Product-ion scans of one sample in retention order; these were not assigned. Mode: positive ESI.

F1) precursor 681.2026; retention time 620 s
123.0405 | 14; 137.0567 | 7; 195.0978 | 4; 197.0758 | 6; 209.0751 | 6; 211.0921 | 5; 251.1195 | 4; 271.1127 | 5; 341.1503 | 4; 381.1830 | 4; 677.7858 | 13; 678.1147 | 14; 678.4454 | 9; 681.2006 | 100

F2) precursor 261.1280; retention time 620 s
113.0591 | 5; 137.0976 | 3; 189.0887 | 5; 259.1199 | 5; 261.1274 | 100

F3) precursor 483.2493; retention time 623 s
123.0399 | 100; 137.0556 | 41; 163.0704 | 32; 181.0816 | 55; 193.0825 | 33; 195.0963 | 46; 197.0761 | 34; 209.0770 | 41; 221.1112 | 40; 223.0920 | 51; 235.1284 | 32; 237.1077 | 68; 481.2372 | 35; 483.2464 | 42

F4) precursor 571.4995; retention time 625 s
123.0408 | 22; 137.0558 | 8; 181.0812 | 13; 193.0787 | 6; 195.0957 | 10; 197.0769 | 9; 209.0765 | 6; 237.1060 | 7; 251.1218 | 8; 255.1181 | 8; 311.1412 | 7; 329.1526 | 10; 569.4828 | 20; 571.4989 | 100

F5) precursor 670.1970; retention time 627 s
123.0408 | 15; 137.0564 | 12; 181.0814 | 11; 195.0968 | 9; 209.0770 | 8; 237.1089 | 12; 255.1206 | 8; 311.1441 | 7; 329.1528 | 14; 369.1852 | 8; 667.4276 | 10; 667.6842 | 8; 667.7796 | 7; 670.1943 | 100

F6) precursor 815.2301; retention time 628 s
117.0900 | 45; 380.2408 | 44; 389.2452 | 47; 409.2612 | 86; 438.2836 | 98; 438.7858 | 43; 447.2877 | 53; 467.3037 | 100; 467.8029 | 56; 496.3231 | 100; 496.8259 | 49; 525.3457 | 90; 554.3656 | 61; 612.4053 | 57

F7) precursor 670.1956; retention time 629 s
123.0412 | 11; 181.0830 | 7; 193.0833 | 8; 197.0766 | 9; 209.0772 | 6; 237.1077 | 7; 255.1172 | 6; 329.1527 | 14; 667.4407 | 24; 667.6808 | 7; 667.7808 | 24; 668.1149 | 11; 668.4479 | 6; 670.1932 | 100

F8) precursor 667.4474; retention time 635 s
123.0419 | 7; 137.0558 | 6; 179.0680 | 4; 181.0818 | 5; 195.0966 | 4; 197.0758 | 6; 209.0768 | 3; 237.1069 | 4; 255.1179 | 5; 323.1425 | 3; 325.1580 | 3; 329.1526 | 5; 438.2856 | 3; 667.4452 | 100

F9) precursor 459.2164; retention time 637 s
121.0627 | 25; 123.0415 | 100; 137.0562 | 59; 181.0813 | 47; 183.0605 | 41; 193.0829 | 26; 195.0972 | 31; 197.0768 | 52; 237.1074 | 35; 255.1183 | 86; 269.1343 | 35; 457.2339 | 27; 457.3399 | 27; 459.2205 | 28

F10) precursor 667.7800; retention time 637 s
123.0417 | 8; 137.0559 | 4; 181.0809 | 5; 193.0819 | 5; 197.0780 | 5; 221.1134 | 4; 237.1076 | 5; 251.1205 | 4; 255.1178 | 5; 271.1154 | 5; 329.1542 | 7; 341.1532 | 4; 665.3317 | 4; 667.7802 | 100

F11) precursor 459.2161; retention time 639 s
123.0407 | 100; 137.0558 | 39; 179.0663 | 29; 181.0820 | 37; 183.0620 | 31; 193.0815 | 23; 195.0963 | 25; 197.0761 | 35; 209.0785 | 21; 211.0919 | 23; 255.1175 | 87; 269.1354 | 32; 457.2395 | 22; 457.3322 | 20

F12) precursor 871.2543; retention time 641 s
123.0407 | 1; 137.0571 | 2; 181.0825 | 2; 197.0767 | 2; 237.1055 | 1; 540.3500 | 1; 598.3919 | 1; 822.2201 | 2; 822.5560 | 2; 822.8882 | 4; 823.2304 | 2; 867.8091 | 1; 869.4235 | 1; 871.2546 | 100

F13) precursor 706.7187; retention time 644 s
123.0413 | 8; 137.0573 | 4; 181.0820 | 4; 195.0960 | 5; 197.0773 | 8; 223.0931 | 4; 237.1090 | 4; 255.1197 | 10; 329.1549 | 9; 343.1697 | 4; 387.1937 | 5; 399.1955 | 4; 403.1890 | 6; 706.7191 | 100

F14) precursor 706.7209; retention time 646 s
123.0417 | 7; 137.0567 | 5; 181.0828 | 7; 195.0978 | 8; 197.0785 | 7; 209.0786 | 5; 211.0922 | 8; 223.0932 | 6; 255.1190 | 8; 267.1165 | 5; 329.1552 | 14; 369.1844 | 5; 403.1926 | 6; 706.7191 | 100

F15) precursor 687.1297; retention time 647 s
123.0403 | 7; 181.0821 | 5; 193.0826 | 3; 195.0987 | 4; 197.0770 | 5; 255.1184 | 5; 329.1563 | 5; 684.4551 | 8; 684.7072 | 13; 684.9565 | 12; 685.2089 | 4; 685.4375 | 7; 685.5665 | 6; 687.1304 | 100

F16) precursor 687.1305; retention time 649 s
123.0408 | 6; 137.0562 | 5; 181.0831 | 7; 209.0757 | 3; 329.1543 | 8; 369.1851 | 4; 385.1802 | 3; 684.4592 | 14; 684.7075 | 19; 684.9581 | 15; 685.2075 | 9; 685.4393 | 7; 685.5681 | 4; 687.1290 | 100

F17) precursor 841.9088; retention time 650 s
117.0907 | 2; 186.1218 | 1; 197.0782 | 2; 409.2622 | 2; 438.2872 | 2; 447.2885 | 1; 467.3048 | 2; 496.3266 | 3; 525.3424 | 2; 554.3636 | 2; 554.8679 | 2; 583.3878 | 2; 795.5369 | 1; 841.9066 | 100

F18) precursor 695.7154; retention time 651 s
123.0412 | 12; 137.0568 | 7; 181.0844 | 6; 193.0818 | 4; 197.0773 | 6; 209.0761 | 5; 237.1080 | 5; 251.1223 | 6; 253.1009 | 4; 255.1206 | 5; 267.1171 | 5; 329.1551 | 8; 693.3287 | 4; 695.7123 | 100

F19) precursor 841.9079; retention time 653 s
380.2428 | 1; 409.2635 | 2; 438.2851 | 2; 447.2901 | 1; 467.3076 | 2; 496.3273 | 3; 525.3450 | 2; 525.8491 | 2; 554.3685 | 1; 554.8663 | 1; 583.3884 | 2; 612.4059 | 1; 641.4301 | 1; 841.9070 | 100

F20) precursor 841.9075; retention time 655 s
380.2448 | 1; 389.2479 | 1; 409.2652 | 1; 438.2819 | 2; 467.3045 | 3; 467.8094 | 1; 496.3250 | 2; 496.8302 | 2; 525.3469 | 2; 554.3676 | 2; 554.8682 | 1; 583.3869 | 1; 795.5432 | 1; 841.9074 | 100

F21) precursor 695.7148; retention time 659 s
123.0412 | 11; 137.0570 | 5; 181.0839 | 5; 193.0811 | 4; 195.0981 | 6; 197.0774 | 7; 209.0782 | 7; 237.1104 | 6; 255.1172 | 5; 329.1560 | 7; 385.1821 | 5; 387.1941 | 4; 403.1903 | 5; 695.7125 | 100

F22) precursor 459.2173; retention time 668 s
123.0405 | 100; 137.0572 | 27; 138.0626 | 19; 179.0680 | 22; 181.0833 | 43; 183.0623 | 36; 197.0763 | 49; 209.0771 | 22; 237.1097 | 20; 253.1040 | 20; 255.1195 | 56; 269.1349 | 24; 329.1553 | 19; 457.3412 | 30

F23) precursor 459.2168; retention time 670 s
123.0408 | 100; 137.0575 | 42; 138.0641 | 21; 181.0819 | 45; 183.0625 | 26; 195.0972 | 32; 197.0768 | 53; 209.0776 | 19; 237.1068 | 37; 255.1187 | 67; 269.1357 | 34; 329.1541 | 17; 457.2370 | 18; 457.3358 | 23

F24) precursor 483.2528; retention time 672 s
123.0409 | 100; 137.0571 | 41; 181.0819 | 56; 193.0824 | 31; 195.1001 | 31; 209.0772 | 37; 221.1137 | 30; 223.0941 | 55; 235.1281 | 31; 237.1072 | 69; 255.1187 | 35; 295.1507 | 34; 481.2533 | 29; 483.2547 | 39

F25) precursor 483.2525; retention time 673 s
123.0417 | 100; 137.0572 | 37; 163.0717 | 28; 181.0832 | 68; 193.0816 | 56; 197.0775 | 37; 209.0771 | 66; 223.0921 | 41; 235.1291 | 67; 237.1089 | 63; 251.1249 | 39; 253.1047 | 31; 255.1218 | 31; 295.1493 | 30

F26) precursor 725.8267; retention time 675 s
123.0420 | 5; 137.0576 | 5; 181.0831 | 4; 197.0763 | 4; 209.0777 | 4; 211.0921 | 3; 255.1196 | 3; 271.1155 | 2; 295.1511 | 2; 329.1548 | 2; 467.3049 | 2; 685.4318 | 9; 686.4332 | 4; 725.8247 | 100

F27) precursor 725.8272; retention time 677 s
123.0419 | 4; 137.0574 | 3; 181.0831 | 3; 197.0801 | 4; 209.0793 | 3; 211.0933 | 3; 237.1082 | 3; 253.1024 | 2; 255.1210 | 3; 329.1556 | 3; 409.2624 | 2; 685.4307 | 10; 686.4390 | 4; 725.8253 | 100

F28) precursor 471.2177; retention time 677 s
121.0614 | 18; 123.0409 | 100; 137.0562 | 34; 181.0816 | 38; 193.0832 | 33; 195.0982 | 28; 197.0782 | 37; 209.0759 | 40; 223.0927 | 41; 237.1063 | 24; 251.1253 | 23; 255.1196 | 31; 267.1188 | 36; 469.2389 | 19

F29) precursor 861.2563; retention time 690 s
99.0800 | 1; 123.0413 | 2; 409.2728 | 1; 438.2900 | 2; 438.7867 | 1; 467.3071 | 2; 496.3270 | 2; 496.8300 | 1; 525.3469 | 3; 554.3690 | 2; 583.3853 | 1; 612.4054 | 1; 859.4229 | 1; 861.2557 | 100

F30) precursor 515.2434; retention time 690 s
121.0629 | 25; 123.0413 | 100; 137.0564 | 38; 179.0684 | 27; 181.0839 | 59; 193.0837 | 39; 195.0981 | 32; 197.0780 | 51; 209.0783 | 34; 237.1094 | 40; 251.1260 | 25; 255.1205 | 44; 256.2629 | 27; 295.1513 | 26

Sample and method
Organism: Mus musculus
Instrument: maXis
Study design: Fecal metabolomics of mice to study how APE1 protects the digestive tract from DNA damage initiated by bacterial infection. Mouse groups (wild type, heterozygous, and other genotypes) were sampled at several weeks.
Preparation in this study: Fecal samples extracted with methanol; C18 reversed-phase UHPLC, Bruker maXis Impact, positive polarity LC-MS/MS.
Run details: method: C18 RP-UHPLC, positive mode, maXis Impact; extract: methanol; material: feces
Project: SEED Mouse Fecal
